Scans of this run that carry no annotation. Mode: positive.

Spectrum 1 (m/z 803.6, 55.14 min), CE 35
639.6 ... 8 / 525.5 ... 36 / 519.4 ... 100

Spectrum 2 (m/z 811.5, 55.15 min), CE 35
649.7 ... 3 / 534.5 ... 4 / 533.3 ... 100 / 519.4 ... 82 / 315.4 ... 3

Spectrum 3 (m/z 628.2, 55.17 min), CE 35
609.6 ... 35 / 592.8 ... 23 / 570.5 ... 28 / 569.4 ... 100 / 535.5 ... 38 / 521.3 ... 21
444.9 ... 23 / 371.0 ... 62 / 355.1 ... 29 / 223.1 ... 18

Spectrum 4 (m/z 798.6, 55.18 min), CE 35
521.5 ... 17 / 520.4 ... 100 / 519.4 ... 77

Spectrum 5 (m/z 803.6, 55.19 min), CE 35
639.5 ... 7 / 525.5 ... 36 / 519.4 ... 100

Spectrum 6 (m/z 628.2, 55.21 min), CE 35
610.4 ... 27 / 609.5 ... 32 / 592.9 ... 26 / 570.5 ... 30 / 569.4 ... 100 / 535.4 ... 23
445.1 ... 36 / 371.1 ... 93 / 355.1 ... 46 / 223.2 ... 28

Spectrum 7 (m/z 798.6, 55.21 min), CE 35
521.4 ... 17 / 520.4 ... 100 / 519.4 ... 87

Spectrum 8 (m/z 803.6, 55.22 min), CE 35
639.7 ... 5 / 525.4 ... 38 / 519.4 ... 100

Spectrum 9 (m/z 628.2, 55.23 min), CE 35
611.3 ... 86 / 610.4 ... 54 / 593.6 ... 49 / 571.6 ... 25 / 570.4 ... 100 / 445.9 ... 22
372.1 ... 59 / 371.2 ... 53 / 356.2 ... 36 / 223.2 ... 23

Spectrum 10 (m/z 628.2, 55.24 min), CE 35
610.4 ... 8 / 609.4 ... 7 / 592.7 ... 39 / 444.9 ... 40 / 371.0 ... 100 / 355.1 ... 30
297.1 ... 5 / 240.8 ... 5 / 223.1 ... 39 / 207.1 ... 17

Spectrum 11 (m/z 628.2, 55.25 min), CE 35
611.0 ... 100 / 593.9 ... 30 / 570.4 ... 48 / 536.6 ... 24 / 445.9 ... 23 / 372.2 ... 49
370.9 ... 28 / 356.2 ... 19 / 355.2 ... 22 / 223.1 ... 18

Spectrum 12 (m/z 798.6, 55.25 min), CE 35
779.5 ... 3 / 619.3 ... 5 / 521.5 ... 12 / 520.4 ... 100 / 519.4 ... 87

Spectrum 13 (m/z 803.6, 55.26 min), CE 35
639.5 ... 5 / 525.5 ... 32 / 519.4 ... 100

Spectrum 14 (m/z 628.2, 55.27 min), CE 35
610.3 ... 6 / 609.4 ... 5 / 592.7 ... 35 / 444.9 ... 37 / 371.0 ... 100 / 355.1 ... 31
240.5 ... 6 / 223.1 ... 35 / 207.1 ... 15 / 191.0 ... 5

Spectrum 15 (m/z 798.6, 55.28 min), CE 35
780.6 ... 3 / 619.3 ... 4 / 521.4 ... 13 / 520.4 ... 100 / 519.4 ... 90

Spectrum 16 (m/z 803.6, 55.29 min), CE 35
639.6 ... 4 / 525.4 ... 36 / 519.4 ... 100

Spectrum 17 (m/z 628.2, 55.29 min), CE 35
611.5 ... 100 / 610.6 ... 83 / 571.6 ... 25 / 570.6 ... 48 / 569.6 ... 27 / 446.0 ... 24
372.0 ... 65 / 371.1 ... 37 / 356.1 ... 29 / 351.2 ... 23

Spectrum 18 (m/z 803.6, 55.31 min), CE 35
641.4 ... 3 / 639.6 ... 4 / 526.5 ... 9 / 525.4 ... 39 / 521.4 ... 4 / 520.4 ... 27
519.4 ... 100

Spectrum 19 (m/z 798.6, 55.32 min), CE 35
739.2 ... 3 / 521.5 ... 11 / 520.4 ... 100 / 519.4 ... 78

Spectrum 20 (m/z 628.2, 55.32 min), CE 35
610.4 ... 21 / 609.4 ... 40 / 592.8 ... 40 / 570.5 ... 13 / 569.5 ... 52 / 445.1 ... 36
371.0 ... 100 / 355.1 ... 37 / 267.1 ... 17 / 223.2 ... 22

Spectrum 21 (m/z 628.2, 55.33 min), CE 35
611.6 ... 100 / 610.6 ... 98 / 593.5 ... 62 / 571.6 ... 25 / 570.6 ... 30 / 569.8 ... 31
536.5 ... 24 / 446.1 ... 29 / 372.2 ... 39 / 371.1 ... 31

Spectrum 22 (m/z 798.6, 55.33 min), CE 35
781.7 ... 8 / 741.7 ... 8 / 739.6 ... 5 / 711.4 ... 5 / 669.3 ... 4 / 627.5 ... 6
522.6 ... 6 / 521.4 ... 100 / 520.4 ... 36 / 519.3 ... 39

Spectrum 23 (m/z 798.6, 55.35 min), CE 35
619.3 ... 100 / 601.5 ... 23 / 521.5 ... 4 / 520.4 ... 10 / 519.4 ... 42 / 341.4 ... 19
335.5 ... 18

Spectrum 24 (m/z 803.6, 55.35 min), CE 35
639.5 ... 4 / 525.4 ... 34 / 519.4 ... 100

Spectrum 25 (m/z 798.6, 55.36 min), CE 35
781.8 ... 12 / 767.5 ... 4 / 741.8 ... 8 / 739.8 ... 6 / 542.9 ... 4 / 522.4 ... 7
521.5 ... 100 / 520.5 ... 36 / 519.4 ... 33 / 507.4 ... 4

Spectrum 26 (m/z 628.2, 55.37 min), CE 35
610.5 ... 57 / 609.6 ... 100 / 583.4 ... 22 / 570.3 ... 25 / 569.5 ... 100 / 535.5 ... 36
445.0 ... 38 / 371.1 ... 79 / 355.2 ... 60 / 349.2 ... 41

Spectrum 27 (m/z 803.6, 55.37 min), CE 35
640.6 ... 4 / 639.6 ... 4 / 526.5 ... 17 / 525.5 ... 33 / 520.4 ... 45 / 519.4 ... 100

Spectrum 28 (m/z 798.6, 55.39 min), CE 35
763.5 ... 4 / 619.3 ... 100 / 601.6 ... 26 / 521.4 ... 5 / 520.4 ... 11 / 519.4 ... 40
341.3 ... 22 / 335.3 ... 19 / 261.3 ... 3

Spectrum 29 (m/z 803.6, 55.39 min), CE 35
639.5 ... 4 / 525.5 ... 36 / 519.4 ... 100

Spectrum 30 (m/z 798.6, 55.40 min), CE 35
781.8 ... 11 / 781.1 ... 6 / 753.7 ... 7 / 741.8 ... 10 / 739.7 ... 12 / 711.6 ... 7
522.6 ... 6 / 521.4 ... 100 / 520.4 ... 66 / 519.3 ... 45

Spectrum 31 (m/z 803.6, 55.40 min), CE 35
639.6 ... 3 / 526.4 ... 19 / 525.4 ... 34 / 520.4 ... 42 / 519.4 ... 100

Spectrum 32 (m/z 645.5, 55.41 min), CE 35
627.7 ... 7 / 587.4 ... 17 / 585.6 ... 5 / 389.5 ... 100 / 388.7 ... 6 / 337.6 ... 7
335.5 ... 6 / 333.3 ... 98 / 332.7 ... 4 / 331.3 ... 4

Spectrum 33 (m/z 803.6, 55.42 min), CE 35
639.6 ... 4 / 526.5 ... 9 / 525.5 ... 34 / 521.3 ... 4 / 520.4 ... 26 / 519.4 ... 100

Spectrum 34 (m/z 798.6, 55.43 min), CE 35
619.6 ... 3 / 521.4 ... 15 / 520.4 ... 77 / 519.4 ... 100

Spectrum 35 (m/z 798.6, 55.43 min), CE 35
781.5 ... 16 / 741.7 ... 7 / 739.7 ... 5 / 714.8 ... 5 / 711.6 ... 5 / 543.3 ... 7
521.4 ... 100 / 520.4 ... 59 / 519.5 ... 43 / 465.3 ... 6

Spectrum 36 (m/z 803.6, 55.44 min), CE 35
639.6 ... 5 / 526.5 ... 13 / 525.5 ... 33 / 520.4 ... 39 / 519.5 ... 100

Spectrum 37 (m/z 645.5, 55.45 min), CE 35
627.7 ... 4 / 587.5 ... 13 / 585.7 ... 5 / 573.5 ... 5 / 389.2 ... 100 / 337.5 ... 9
336.6 ... 7 / 335.5 ... 8 / 333.2 ... 91 / 331.2 ... 5

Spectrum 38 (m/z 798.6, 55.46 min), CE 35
763.6 ... 4 / 619.3 ... 100 / 601.6 ... 24 / 521.5 ... 4 / 520.4 ... 11 / 519.4 ... 35
341.4 ... 20 / 335.4 ... 19 / 261.3 ... 3

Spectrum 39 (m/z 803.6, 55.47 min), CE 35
639.6 ... 4 / 525.4 ... 35 / 519.4 ... 100

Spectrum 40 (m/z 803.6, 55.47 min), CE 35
640.5 ... 4 / 639.5 ... 4 / 526.5 ... 16 / 525.4 ... 37 / 520.4 ... 45 / 519.4 ... 100

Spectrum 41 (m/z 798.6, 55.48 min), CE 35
781.5 ... 8 / 767.4 ... 5 / 739.8 ... 4 / 711.7 ... 7 / 543.5 ... 5 / 522.4 ... 6
521.4 ... 100 / 520.4 ... 45 / 519.4 ... 50 / 507.2 ... 6

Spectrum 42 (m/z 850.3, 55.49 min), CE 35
831.5 ... 45 / 814.8 ... 87 / 814.0 ... 26 / 789.4 ... 26 / 571.6 ... 18 / 503.1 ... 51
371.1 ... 44 / 355.2 ... 100 / 341.2 ... 25 / 281.2 ... 21

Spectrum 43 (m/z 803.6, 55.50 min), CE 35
640.6 ... 3 / 639.6 ... 6 / 526.4 ... 10 / 525.4 ... 36 / 521.6 ... 3 / 520.4 ... 25
519.4 ... 100

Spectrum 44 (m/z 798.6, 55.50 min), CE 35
780.8 ... 3 / 779.7 ... 3 / 619.3 ... 7 / 521.4 ... 20 / 520.4 ... 100 / 519.4 ... 93

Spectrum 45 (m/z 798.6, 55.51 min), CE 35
781.7 ... 27 / 741.7 ... 8 / 739.9 ... 7 / 581.5 ... 10 / 533.3 ... 7 / 522.5 ... 11
521.4 ... 100 / 520.5 ... 61 / 519.4 ... 44 / 507.3 ... 9

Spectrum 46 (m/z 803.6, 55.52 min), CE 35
640.6 ... 4 / 639.5 ... 5 / 526.4 ... 15 / 525.4 ... 33 / 520.4 ... 41 / 519.4 ... 100

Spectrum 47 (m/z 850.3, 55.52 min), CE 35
831.5 ... 58 / 814.8 ... 100 / 571.5 ... 23 / 444.9 ... 64 / 429.1 ... 44 / 371.0 ... 30
355.0 ... 100 / 341.1 ... 28 / 281.3 ... 40 / 267.1 ... 44

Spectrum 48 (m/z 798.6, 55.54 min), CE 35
763.5 ... 4 / 619.3 ... 100 / 601.7 ... 21 / 601.1 ... 4 / 521.4 ... 5 / 520.4 ... 10
519.4 ... 36 / 341.3 ... 19 / 335.3 ... 18

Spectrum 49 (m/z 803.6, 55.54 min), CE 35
639.6 ... 6 / 525.5 ... 37 / 519.4 ... 100

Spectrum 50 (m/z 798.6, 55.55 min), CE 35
781.8 ... 19 / 741.8 ... 10 / 739.7 ... 9 / 738.0 ... 7 / 699.9 ... 7 / 533.4 ... 9
522.5 ... 7 / 521.4 ... 100 / 520.4 ... 45 / 519.4 ... 46

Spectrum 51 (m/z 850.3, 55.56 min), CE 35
832.8 ... 40 / 830.5 ... 25 / 815.2 ... 22 / 814.3 ... 77 / 789.7 ... 19 / 503.3 ... 23
445.1 ... 25 / 355.2 ... 100 / 341.2 ... 22 / 281.3 ... 23

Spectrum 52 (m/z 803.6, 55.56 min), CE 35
640.6 ... 4 / 639.6 ... 6 / 526.4 ... 11 / 525.4 ... 35 / 520.4 ... 35 / 519.4 ... 100

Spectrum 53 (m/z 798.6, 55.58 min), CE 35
763.5 ... 4 / 619.3 ... 100 / 601.5 ... 22 / 521.5 ... 5 / 520.5 ... 11 / 519.3 ... 41
341.4 ... 19 / 335.3 ... 16 / 261.3 ... 3

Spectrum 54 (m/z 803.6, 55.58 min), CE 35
639.6 ... 6 / 525.5 ... 33 / 519.4 ... 100

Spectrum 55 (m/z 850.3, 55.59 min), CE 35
831.4 ... 38 / 814.6 ... 85 / 791.7 ... 27 / 789.6 ... 19 / 781.7 ... 16 / 503.0 ... 20
445.1 ... 25 / 371.0 ... 25 / 355.2 ... 100 / 281.2 ... 33

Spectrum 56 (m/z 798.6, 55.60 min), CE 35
781.5 ... 15 / 741.0 ... 5 / 739.6 ... 5 / 683.7 ... 4 / 533.5 ... 4 / 522.5 ... 7
521.5 ... 100 / 520.5 ... 45 / 519.4 ... 38 / 507.5 ... 6

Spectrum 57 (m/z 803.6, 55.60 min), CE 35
640.6 ... 4 / 639.6 ... 6 / 526.5 ... 13 / 525.4 ... 34 / 520.5 ... 35 / 519.4 ... 100

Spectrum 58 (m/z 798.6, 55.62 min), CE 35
780.9 ... 4 / 763.5 ... 4 / 619.3 ... 100 / 601.5 ... 26 / 521.4 ... 7 / 520.4 ... 13
519.4 ... 46 / 341.3 ... 20 / 335.4 ... 19 / 261.3 ... 4

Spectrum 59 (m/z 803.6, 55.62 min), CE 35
639.7 ... 7 / 525.4 ... 32 / 519.4 ... 100

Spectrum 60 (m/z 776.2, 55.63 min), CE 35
757.7 ... 29 / 740.7 ... 20 / 740.1 ... 15 / 715.5 ... 20 / 614.7 ... 24 / 613.5 ... 100
519.6 ... 8 / 502.7 ... 8 / 491.6 ... 10 / 371.1 ... 8

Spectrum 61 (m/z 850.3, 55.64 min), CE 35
831.6 ... 31 / 815.2 ... 15 / 814.4 ... 100 / 789.8 ... 19 / 789.2 ... 25 / 747.8 ... 14
445.1 ... 16 / 429.1 ... 17 / 371.0 ... 19 / 355.0 ... 60

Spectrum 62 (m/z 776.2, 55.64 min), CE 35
759.6 ... 36 / 758.7 ... 19 / 741.7 ... 43 / 703.7 ... 12 / 614.6 ... 100 / 613.5 ... 43
525.3 ... 16 / 504.1 ... 13 / 493.4 ... 39 / 280.9 ... 13

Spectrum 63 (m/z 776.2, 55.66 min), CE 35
740.6 ... 100 / 739.8 ... 16 / 613.5 ... 28 / 518.9 ... 28 / 502.9 ... 90 / 444.9 ... 36
429.0 ... 50 / 371.0 ... 42 / 355.2 ... 25 / 281.2 ... 60

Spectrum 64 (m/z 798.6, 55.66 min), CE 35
780.6 ... 4 / 754.6 ... 3 / 740.6 ... 4 / 619.4 ... 5 / 522.5 ... 4 / 521.5 ... 19
520.5 ... 100 / 519.5 ... 79 / 507.4 ... 4

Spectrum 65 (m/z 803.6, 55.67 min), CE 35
639.5 ... 9 / 525.4 ... 37 / 519.4 ... 100

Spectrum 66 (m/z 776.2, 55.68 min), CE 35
759.6 ... 33 / 758.7 ... 77 / 741.6 ... 75 / 614.6 ... 100 / 613.8 ... 54 / 520.5 ... 30
504.1 ... 42 / 493.4 ... 67 / 371.7 ... 27 / 282.3 ... 22

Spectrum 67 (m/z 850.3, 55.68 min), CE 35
833.5 ... 35 / 832.7 ... 32 / 831.6 ... 87 / 814.6 ... 100 / 790.5 ... 35 / 789.5 ... 48
617.7 ... 34 / 429.1 ... 44 / 371.1 ... 46 / 355.2 ... 95

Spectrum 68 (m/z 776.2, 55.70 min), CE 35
740.7 ... 100 / 739.7 ... 14 / 613.5 ... 24 / 518.9 ... 22 / 502.9 ... 81 / 445.0 ... 38
429.0 ... 47 / 371.0 ... 40 / 355.2 ... 25 / 281.2 ... 52

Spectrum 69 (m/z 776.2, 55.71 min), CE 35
758.6 ... 20 / 741.8 ... 56 / 615.8 ... 17 / 614.7 ... 100 / 613.6 ... 22 / 589.5 ... 18
519.4 ... 16 / 493.5 ... 23 / 371.9 ... 16 / 281.1 ... 15

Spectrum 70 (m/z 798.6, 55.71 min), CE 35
780.4 ... 8 / 778.8 ... 3 / 740.9 ... 3 / 739.6 ... 5 / 601.4 ... 3 / 522.3 ... 4
521.5 ... 23 / 520.4 ... 100 / 519.4 ... 75 / 507.2 ... 3

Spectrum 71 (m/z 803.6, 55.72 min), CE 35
639.7 ... 10 / 525.5 ... 35 / 519.4 ... 100

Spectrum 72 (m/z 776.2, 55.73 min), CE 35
759.7 ... 60 / 742.7 ... 100 / 717.5 ... 42 / 615.8 ... 70 / 613.7 ... 61 / 610.4 ... 43
545.6 ... 30 / 503.2 ... 37 / 493.3 ... 49 / 283.3 ... 39

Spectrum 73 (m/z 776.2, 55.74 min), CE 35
740.7 ... 100 / 613.6 ... 22 / 518.9 ... 21 / 502.9 ... 83 / 445.0 ... 37 / 429.0 ... 50
371.0 ... 43 / 355.1 ... 26 / 341.1 ... 14 / 281.2 ... 57

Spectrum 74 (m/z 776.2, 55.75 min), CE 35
759.5 ... 20 / 758.5 ... 45 / 742.0 ... 28 / 741.4 ... 56 / 718.4 ... 24 / 615.5 ... 23
614.6 ... 100 / 613.5 ... 34 / 504.1 ... 28 / 493.4 ... 28

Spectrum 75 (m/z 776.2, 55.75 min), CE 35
760.5 ... 20 / 759.5 ... 67 / 742.7 ... 100 / 741.8 ... 19 / 717.5 ... 35 / 615.7 ... 37
614.6 ... 36 / 613.5 ... 42 / 505.1 ... 25 / 493.4 ... 23

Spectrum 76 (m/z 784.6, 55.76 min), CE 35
766.7 ... 6 / 765.7 ... 9 / 725.6 ... 7 / 686.7 ... 6 / 643.7 ... 26 / 605.1 ... 6
521.5 ... 23 / 519.5 ... 100 / 507.4 ... 48 / 505.4 ... 27

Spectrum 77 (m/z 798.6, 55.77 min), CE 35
752.6 ... 4 / 739.6 ... 4 / 533.3 ... 4 / 521.5 ... 13 / 520.4 ... 100 / 519.4 ... 82
507.5 ... 3

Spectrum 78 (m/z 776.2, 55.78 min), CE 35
740.7 ... 100 / 740.1 ... 35 / 518.9 ... 31 / 502.9 ... 94 / 445.0 ... 46 / 429.0 ... 61
371.0 ... 56 / 355.1 ... 36 / 341.1 ... 20 / 281.2 ... 75

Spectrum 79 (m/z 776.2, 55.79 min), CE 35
759.6 ... 78 / 741.6 ... 100 / 614.6 ... 80 / 613.7 ... 39 / 520.5 ... 41 / 503.1 ... 36
493.4 ... 54 / 465.4 ... 26 / 371.6 ... 24 / 281.3 ... 23

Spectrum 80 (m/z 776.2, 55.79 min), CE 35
759.6 ... 82 / 742.6 ... 44 / 732.6 ... 36 / 719.5 ... 41 / 717.5 ... 40 / 614.7 ... 65
613.5 ... 100 / 504.9 ... 45 / 493.4 ... 57 / 281.2 ... 33

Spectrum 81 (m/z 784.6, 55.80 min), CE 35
766.6 ... 13 / 726.0 ... 12 / 696.4 ... 10 / 643.7 ... 39 / 643.1 ... 25 / 605.4 ... 12
521.6 ... 40 / 519.5 ... 100 / 507.4 ... 64 / 505.4 ... 40

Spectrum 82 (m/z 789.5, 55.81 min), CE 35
519.4 ... 100 / 511.4 ... 31

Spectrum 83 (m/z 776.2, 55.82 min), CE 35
740.6 ... 100 / 739.9 ... 22 / 519.0 ... 27 / 502.9 ... 86 / 445.0 ... 45 / 429.2 ... 51
371.1 ... 47 / 355.1 ... 28 / 341.2 ... 17 / 281.2 ... 66

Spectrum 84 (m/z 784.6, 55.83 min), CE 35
767.2 ... 33 / 762.9 ... 19 / 725.9 ... 27 / 643.4 ... 80 / 528.6 ... 13 / 521.4 ... 28
519.4 ... 93 / 507.4 ... 100 / 505.4 ... 49 / 309.4 ... 13

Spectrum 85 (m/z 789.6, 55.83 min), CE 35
519.4 ... 100 / 511.5 ... 34

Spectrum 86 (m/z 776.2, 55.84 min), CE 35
759.5 ... 54 / 758.7 ... 51 / 741.5 ... 100 / 731.6 ... 22 / 717.6 ... 28 / 614.7 ... 68
613.6 ... 56 / 521.5 ... 27 / 520.2 ... 24 / 497.5 ... 37

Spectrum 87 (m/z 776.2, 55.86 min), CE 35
740.6 ... 100 / 613.5 ... 17 / 519.1 ... 21 / 502.9 ... 82 / 445.0 ... 33 / 429.1 ... 42
371.0 ... 48 / 355.2 ... 29 / 341.1 ... 15 / 281.2 ... 70

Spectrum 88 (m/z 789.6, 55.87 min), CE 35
519.4 ... 100 / 511.5 ... 37

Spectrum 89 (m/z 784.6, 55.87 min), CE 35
766.8 ... 39 / 725.7 ... 22 / 643.4 ... 100 / 605.3 ... 30 / 521.6 ... 33 / 519.2 ... 24
507.5 ... 24 / 505.3 ... 41 / 387.5 ... 20 / 309.5 ... 35

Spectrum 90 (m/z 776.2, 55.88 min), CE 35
759.7 ... 37 / 758.7 ... 84 / 757.7 ... 34 / 741.8 ... 62 / 741.0 ... 51 / 719.1 ... 34
716.8 ... 38 / 614.6 ... 100 / 613.5 ... 49 / 497.5 ... 43

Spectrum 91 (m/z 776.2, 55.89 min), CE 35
760.6 ... 43 / 759.7 ... 100 / 742.7 ... 49 / 733.2 ... 38 / 717.5 ... 59 / 613.6 ... 92
610.5 ... 33 / 519.3 ... 36 / 505.2 ... 52 / 497.4 ... 38

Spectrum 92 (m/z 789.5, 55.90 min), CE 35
520.4 ... 27 / 519.4 ... 100 / 512.4 ... 9 / 511.4 ... 34

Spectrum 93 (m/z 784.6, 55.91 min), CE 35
767.6 ... 16 / 766.8 ... 53 / 762.7 ... 24 / 725.4 ... 21 / 643.4 ... 100 / 519.5 ... 30
507.4 ... 31 / 505.4 ... 45 / 387.5 ... 19 / 309.5 ... 56

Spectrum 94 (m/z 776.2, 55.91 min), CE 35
757.7 ... 55 / 757.1 ... 33 / 740.5 ... 56 / 739.6 ... 44 / 717.7 ... 25 / 715.7 ... 41
613.6 ... 100 / 519.4 ... 60 / 503.1 ... 40 / 497.4 ... 31

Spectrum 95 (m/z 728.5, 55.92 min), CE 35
711.5 ... 73 / 710.7 ... 56 / 709.5 ... 27 / 669.5 ... 17 / 599.5 ... 100 / 585.7 ... 11
580.5 ... 8 / 501.4 ... 9 / 431.3 ... 7 / 323.4 ... 21

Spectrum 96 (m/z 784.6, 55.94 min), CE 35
767.5 ... 5 / 749.3 ... 7 / 605.5 ... 100 / 604.8 ... 25 / 587.6 ... 31 / 519.3 ... 5
507.3 ... 5 / 505.6 ... 5 / 335.4 ... 21 / 327.4 ... 22

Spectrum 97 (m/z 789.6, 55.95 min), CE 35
519.4 ... 100 / 511.5 ... 36

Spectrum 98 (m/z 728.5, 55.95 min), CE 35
711.2 ... 100 / 710.1 ... 58 / 709.2 ... 11 / 682.6 ... 15 / 669.6 ... 11 / 643.5 ... 10
599.5 ... 85 / 499.5 ... 10 / 421.4 ... 9 / 323.4 ... 10

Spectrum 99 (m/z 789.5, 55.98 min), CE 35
521.5 ... 4 / 520.4 ... 23 / 519.4 ... 100 / 512.4 ... 9 / 511.4 ... 38

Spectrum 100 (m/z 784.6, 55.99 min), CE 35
767.6 ... 75 / 766.9 ... 63 / 762.7 ... 24 / 725.6 ... 19 / 643.8 ... 62 / 643.1 ... 27
519.5 ... 20 / 505.5 ... 49 / 387.4 ... 25 / 309.4 ... 100

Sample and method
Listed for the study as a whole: Medicago truncatula, blank sample
Acquired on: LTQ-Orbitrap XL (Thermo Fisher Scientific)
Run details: treatment: 18O-labeled; cultivar: Jemalong A17; tissue: shoot
Data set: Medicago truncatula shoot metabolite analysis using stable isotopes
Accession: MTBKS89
